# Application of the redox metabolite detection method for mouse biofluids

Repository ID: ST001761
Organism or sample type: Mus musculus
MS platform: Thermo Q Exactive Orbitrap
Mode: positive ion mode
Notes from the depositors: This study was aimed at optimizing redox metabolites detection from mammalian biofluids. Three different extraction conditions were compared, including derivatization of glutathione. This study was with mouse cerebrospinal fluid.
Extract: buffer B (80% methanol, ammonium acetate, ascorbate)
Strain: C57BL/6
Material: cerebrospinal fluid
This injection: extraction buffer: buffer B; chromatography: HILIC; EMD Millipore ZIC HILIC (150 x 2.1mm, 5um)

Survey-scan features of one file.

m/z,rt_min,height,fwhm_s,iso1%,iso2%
558.249,19.26,1.8e4,17,-,-
251.046,19.26,1.8e4,41,-,-
155.154,19.26,1.7e4,39,-,-
692.749,19.28,2.9e4,18,-,-
570.808,19.28,2.9e4,21,-,-
138.103,19.28,2.4e4,33,-,-
444.851,19.31,3.8e4,59,-,-
154.122,19.31,2.4e4,21,-,-
488.834,19.31,2.1e4,9,-,-
87.044,19.31,2.0e4,24,-,-
550.217,19.31,1.7e4,15,-,-
487.841,19.33,5.7e4,51,-,-
378.878,19.33,4.5e4,62,-,-
524.835,19.33,3.1e4,54,-,-
118.050,19.33,2.5e4,151,-,-
180.159,19.33,1.8e4,33,-,-
531.815,19.36,5.6e4,24,-,-
637.778,19.36,5.1e4,24,-,-
604.794,19.36,3.1e4,51,-,-
115.075,19.36,2.6e4,18,-,-
910.720,19.38,4.3e4,42,-,-
188.129,19.38,2.7e4,130,-,-
590.806,19.38,2.7e4,57,-,-
126.128,19.38,1.7e4,12,-,-
217.104,19.41,8.0e4,48,-,-
584.798,19.41,5.2e4,30,-,-
197.154,19.41,2.4e4,9,-,-
193.122,19.41,2.0e4,60,-,-
435.854,19.43,5.2e4,17,-,-
464.856,19.46,2.1e4,24,-,-
100.039,19.46,1.9e4,18,-,-
124.076,19.46,1.9e4,23,-,-
128.946,19.48,5.6e4,18,-,-
908.747,19.48,4.2e4,47,-,-
689.772,19.48,3.8e4,41,-,-
659.776,19.48,3.6e4,38,-,-
126.091,19.48,2.3e4,21,-,-
113.071,19.48,2.0e4,98,-,-
141.066,19.48,2.0e4,50,-,-
711.755,19.51,7.8e4,41,-,-
